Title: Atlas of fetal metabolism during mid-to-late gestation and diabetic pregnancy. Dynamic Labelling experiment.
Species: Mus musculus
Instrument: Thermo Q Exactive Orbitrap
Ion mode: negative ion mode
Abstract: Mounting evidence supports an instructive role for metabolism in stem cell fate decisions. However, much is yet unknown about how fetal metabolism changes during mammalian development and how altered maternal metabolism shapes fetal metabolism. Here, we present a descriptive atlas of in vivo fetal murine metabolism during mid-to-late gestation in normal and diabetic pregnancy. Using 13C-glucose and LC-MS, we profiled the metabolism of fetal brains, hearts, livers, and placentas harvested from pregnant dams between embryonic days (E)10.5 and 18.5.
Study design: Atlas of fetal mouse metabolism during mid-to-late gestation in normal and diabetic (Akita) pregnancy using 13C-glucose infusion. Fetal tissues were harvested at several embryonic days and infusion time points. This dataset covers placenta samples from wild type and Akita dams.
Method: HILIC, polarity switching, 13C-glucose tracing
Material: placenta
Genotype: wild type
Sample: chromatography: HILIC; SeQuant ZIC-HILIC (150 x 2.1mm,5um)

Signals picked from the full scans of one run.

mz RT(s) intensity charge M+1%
206.0809 239 2.4e4 - -
282.1339 239 2.4e4 - -
116.0702 239 1.4e4 - -
224.0222 242 1.9e5 - -
156.1015 242 1.9e5 - -
253.1297 242 9.4e4 - -
326.1234 242 8.2e4 - -
278.0443 242 5.1e4 - -
425.1189 242 4.6e4 - -
110.0346 242 3.5e4 - -
206.0118 242 3.3e4 - -
174.0548 242 3.3e4 - -
316.1753 242 3.2e4 - -
235.0713 242 3.0e4 - -
190.0497 242 2.6e4 - -
255.0629 242 1.5e4 - -
276.1014 242 1.4e4 - -
203.1025 245 1.7e5 - -
150.0215 245 1.3e5 - -
265.0434 245 1.1e5 - -
425.0117 245 9.9e4 - -
338.0358 245 8.8e4 - -
454.1485 245 8.8e4 - -
404.1295 245 7.8e4 - -
200.0552 245 7.5e4 - -
351.1312 245 6.8e4 - -
413.1664 245 6.8e4 - -
306.0567 245 6.6e4 - -
239.0697 245 5.1e4 - -
110.0233 245 4.8e4 - -
199.0712 245 4.7e4 - -
204.0629 245 4.7e4 - -
327.0838 245 4.6e4 - -
269.0658 245 4.0e4 - -
432.1041 245 3.7e4 - -
495.1160 245 3.2e4 - -
305.0358 245 3.0e4 - -
192.0653 245 2.6e4 - -
424.0156 245 2.0e4 - -
139.0498 245 1.2e4 - -
292.1393 248 1.7e5 1 13
89.0190 248 1.6e5 - -
201.0562 248 1.6e5 - -
375.1581 248 7.0e4 - -
296.0990 248 6.3e4 - -
353.1140 248 4.4e4 - -
259.9199 248 3.9e4 - -
190.0167 248 3.5e4 - -
263.0222 248 2.7e4 - -
174.0395 248 2.5e4 - -
251.1029 248 2.5e4 - -
173.0807 248 2.5e4 - -
125.8987 248 2.5e4 - -
328.1546 248 2.5e4 - -
260.1284 248 2.5e4 - -
194.9386 248 2.3e4 - -
305.2147 248 2.2e4 - -
240.1424 248 2.2e4 - -
215.1277 248 1.9e4 - -
125.0230 248 1.9e4 - -
141.0014 248 1.7e4 - -
196.0966 248 1.7e4 - -
341.0783 251 2.3e5 - -
166.0067 251 2.0e5 - -
239.0332 251 1.8e5 - -
172.0965 251 7.0e4 - -
340.0822 251 6.5e4 - -
258.0780 251 5.2e4 - -
343.0942 251 4.6e4 - -
336.0715 251 4.3e4 - -
84.0077 251 4.3e4 - -
122.9661 251 3.8e4 - -
91.0387 251 3.1e4 - -
300.0385 251 2.8e4 - -
199.0364 251 2.6e4 - -
123.0008 251 2.5e4 - -
260.9172 251 2.2e4 - -
168.0804 251 1.7e4 - -
192.9969 254 2.3e5 - -
258.9202 254 2.3e5 - -
189.0563 254 1.8e5 - -
350.1079 254 1.5e5 1 15
253.0755 254 1.3e5 - -
271.9738 254 1.2e5 1 22
287.9888 254 9.3e4 - -
194.0016 254 7.8e4 - -
272.9716 254 7.7e4 - -
114.0228 254 6.6e4 - -
300.1114 254 6.5e4 - -
366.9619 254 5.4e4 - -
192.0005 254 4.8e4 - -
167.0525 254 4.1e4 - -
133.0298 254 3.7e4 - -
185.1106 254 3.5e4 - -
330.9410 254 3.5e4 - -
248.1493 254 3.3e4 - -
237.0041 254 2.8e4 - -
208.0967 254 2.0e4 - -
292.1911 254 1.8e4 - -
127.8959 254 1.8e4 - -
145.0127 254 1.7e4 - -
324.0737 258 1.5e5 - -
244.1292 258 1.4e5 - -
336.8974 258 1.3e5 1 19
353.0324 258 7.5e4 - -
198.1124 258 7.5e4 - -
348.9515 258 7.4e4 - -
257.9238 258 6.9e4 - -
346.0555 258 5.6e4 - -
235.0813 258 5.5e4 - -
327.1177 258 4.5e4 - -
289.9848 258 3.8e4 - -
335.9011 258 3.2e4 - -
164.9537 258 3.2e4 - -
234.0971 258 3.0e4 - -
420.1681 258 2.9e4 - -
185.0443 258 2.4e4 - -
199.9528 258 2.3e4 - -
183.9663 258 2.3e4 - -
236.1237 258 2.1e4 - -
74.9894 258 1.8e4 - -
277.9305 258 1.8e4 - -
346.1179 261 2.2e5 1 17
223.0382 261 2.2e5 - -
291.0885 261 1.6e5 - -
217.0342 261 1.5e5 - -
387.0759 261 9.7e4 - -
136.0269 261 9.3e4 - -
73.0281 261 9.2e4 - -
197.0044 261 6.1e4 - -
470.0071 261 5.9e4 - -
162.0216 261 5.8e4 - -
301.0557 261 5.5e4 - -
372.9695 261 5.5e4 - -
359.1235 261 4.9e4 - -
205.0640 261 4.8e4 - -
262.0859 261 4.5e4 - -
176.0704 261 4.5e4 - -
192.9887 261 4.3e4 - -
172.0602 261 4.0e4 - -
206.0047 261 4.0e4 - -
172.9858 261 3.9e4 - -
175.0234 261 3.7e4 - -
420.1977 261 2.8e4 - -
343.0623 261 2.8e4 - -
440.8709 261 2.4e4 - -
406.9007 261 2.2e4 - -
328.9240 261 1.9e4 - -
210.0796 261 1.5e4 - -
200.1724 261 1.4e4 - -
146.0444 264 2.5e5 - -
360.0704 264 1.4e5 1 12
375.0216 264 6.8e4 - -
202.0280 264 6.2e4 - -
229.0474 264 6.0e4 - -
253.0377 264 5.6e4 - -
237.0870 264 5.6e4 - -
208.9334 264 5.4e4 - -
330.1295 264 4.3e4 - -
417.1785 264 3.9e4 - -
297.0449 264 3.7e4 - -
253.1185 264 3.7e4 - -
171.0065 264 3.3e4 - -
159.0285 264 2.5e4 - -
157.0756 264 2.0e4 - -
163.1116 264 1.7e4 - -
224.0819 264 1.3e4 - -
298.0229 268 1.9e5 - -
101.0230 268 1.8e5 - -
226.0822 268 1.5e5 - -
174.0758 268 8.1e4 - -
113.0230 268 7.7e4 - -
161.0441 268 7.6e4 - -
219.0764 268 6.0e4 - -
220.0076 268 3.7e4 - -
224.0118 268 3.4e4 - -
248.0530 268 2.6e4 - -
242.1024 268 2.3e4 - -
116.9330 268 1.6e4 - -
110.0346 268 1.5e4 - -
282.2511 268 1.3e4 - -
317.1245 271 2.5e5 1 17
273.0755 271 1.1e5 - -
246.0562 271 8.8e4 - -
130.0910 271 7.3e4 - -
235.0384 271 4.9e4 - -
134.0345 271 1.6e4 - -
228.2040 271 1.6e4 - -
251.1141 271 1.4e4 - -
116.0339 274 2.0e5 - -
119.0335 274 1.8e5 - -
190.0497 274 1.8e5 - -
230.1135 274 1.2e5 - -
146.0597 274 8.7e4 - -
106.9794 274 3.1e4 - -
167.0524 274 3.0e4 - -
132.0926 274 1.9e4 - -
184.0715 278 2.2e5 - -
140.0815 278 1.9e5 - -
270.1010 278 1.3e5 - -
